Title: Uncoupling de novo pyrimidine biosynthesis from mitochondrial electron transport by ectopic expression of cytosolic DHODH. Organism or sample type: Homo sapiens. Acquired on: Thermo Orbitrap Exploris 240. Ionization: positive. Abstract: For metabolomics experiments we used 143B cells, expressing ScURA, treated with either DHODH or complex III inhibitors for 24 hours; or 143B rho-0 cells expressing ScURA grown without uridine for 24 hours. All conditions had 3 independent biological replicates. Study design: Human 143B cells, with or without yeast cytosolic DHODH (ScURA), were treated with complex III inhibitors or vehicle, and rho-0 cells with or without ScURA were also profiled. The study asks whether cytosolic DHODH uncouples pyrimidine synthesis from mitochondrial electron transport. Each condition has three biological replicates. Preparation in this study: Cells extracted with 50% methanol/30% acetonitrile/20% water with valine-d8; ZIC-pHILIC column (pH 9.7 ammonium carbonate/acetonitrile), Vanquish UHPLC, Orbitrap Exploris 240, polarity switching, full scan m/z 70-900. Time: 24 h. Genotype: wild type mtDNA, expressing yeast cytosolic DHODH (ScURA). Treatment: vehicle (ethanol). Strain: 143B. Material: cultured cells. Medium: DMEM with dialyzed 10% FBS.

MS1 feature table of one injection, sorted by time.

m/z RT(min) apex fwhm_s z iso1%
747.907 9.33 8.0e4 15 - -
647.937 9.33 6.7e4 13 - -
766.391 9.33 6.6e4 11 - -
621.570 9.34 4.3e5 24 - -
828.424 9.34 4.1e5 27 - -
710.508 9.34 3.9e5 24 - -
712.366 9.34 9.2e4 18 - -
551.955 9.34 9.2e4 17 - -
842.203 9.34 8.9e4 6 - -
649.946 9.34 8.3e4 11 - -
622.071 9.34 7.4e4 7 - -
364.065 9.36 9.4e4 9 - -
507.978 9.36 8.7e4 4 - -
545.960 9.36 7.7e4 15 - -
319.114 9.36 7.3e4 11 - -
744.083 9.37 3.5e5 9 1 25
830.843 9.37 6.2e4 8 - -
710.651 9.39 2.5e5 5 - -
790.017 9.39 1.4e5 10 - -
333.058 9.39 9.0e4 11 - -
681.213 9.41 1.0e5 8 - -
777.264 9.41 7.0e4 10 - -
768.033 9.42 3.2e5 9 1 19
841.869 9.42 1.6e5 7 - -
364.101 9.42 1.0e5 9 - -
243.027 9.44 9.4e5 8 1 7
261.037 9.44 8.8e5 8 1 8
521.067 9.44 8.0e5 7 1 15
278.064 9.44 5.9e5 8 - -
306.095 9.44 5.1e5 7 1 9
127.039 9.44 5.1e5 8 - -
543.049 9.44 4.9e5 7 1 15
207.005 9.44 4.7e5 8 - -
98.984 9.44 2.4e5 8 - -
494.107 9.44 9.5e4 8 - -
681.070 9.44 8.1e4 19 - -
503.056 9.44 6.2e4 7 - -
437.001 9.45 1.8e5 9 - -
375.115 9.45 1.7e5 9 - -
458.983 9.45 1.5e5 10 - -
565.031 9.45 1.5e5 7 - -
298.993 9.45 1.4e5 9 - -
755.230 9.45 6.5e4 13 - -
109.028 9.45 6.3e4 7 - -
402.978 9.47 3.1e5 10 - -
305.001 9.47 2.1e5 9 - -
827.756 9.47 2.0e5 24 - -
206.152 9.47 1.9e5 12 2 21
442.147 9.47 1.5e5 10 - -
299.085 9.47 7.2e4 9 - -
266.109 9.47 6.3e4 20 - -
587.110 9.48 6.6e4 4 - -
350.156 9.50 9.2e5 9 1 12
144.048 9.50 8.6e4 22 - -
424.960 9.50 7.8e4 10 - -
480.965 9.50 6.5e4 9 - -
327.080 9.51 3.4e5 9 1 14
122.071 9.51 1.7e5 25 - -
408.161 9.51 1.2e5 8 - -
621.946 9.51 1.1e5 11 - -
621.068 9.53 1.9e5 25 - -
298.097 9.53 1.5e5 18 - -
382.030 9.55 1.7e5 9 - -
659.748 9.55 1.7e5 7 - -
263.087 9.55 1.0e5 9 - -
713.308 9.55 6.7e4 4 - -
284.053 9.56 3.1e5 9 - -
404.012 9.56 1.5e5 9 - -
275.935 9.56 8.3e4 29 - -
712.150 9.56 6.7e4 12 - -
404.026 9.58 3.4e5 12 1 12
426.008 9.58 1.2e5 9 - -
330.073 9.59 9.9e4 26 - -
340.081 9.61 9.1e4 10 - -
380.858 9.61 7.9e4 21 - -
612.767 9.61 6.5e4 6 - -
660.134 9.64 6.6e4 14 - -
354.036 9.64 6.4e4 21 - -
238.038 9.64 6.3e4 11 - -
262.907 9.66 5.0e5 20 - -
382.866 9.66 1.5e5 18 - -
659.594 9.66 1.4e5 12 - -
240.925 9.66 1.1e5 23 - -
360.884 9.66 7.9e4 9 - -
715.061 9.67 3.2e5 50 - -
635.142 9.67 1.6e5 9 1 25
857.270 9.67 1.6e5 48 - -
365.106 9.67 8.1e4 35 - -
691.061 9.67 7.5e4 9 - -
613.160 9.69 6.2e5 10 1 26
669.080 9.69 3.6e5 10 1 24
746.099 9.69 2.3e5 11 1 24
857.671 9.69 1.3e5 27 - -
780.066 9.69 1.2e5 13 - -
612.695 9.69 9.2e4 23 - -
212.090 9.69 7.5e4 7 - -
307.083 9.70 7.0e4 9 - -
467.997 9.72 1.6e5 9 - -
277.103 9.73 3.4e5 8 1 11
146.165 9.73 1.3e5 23 - -
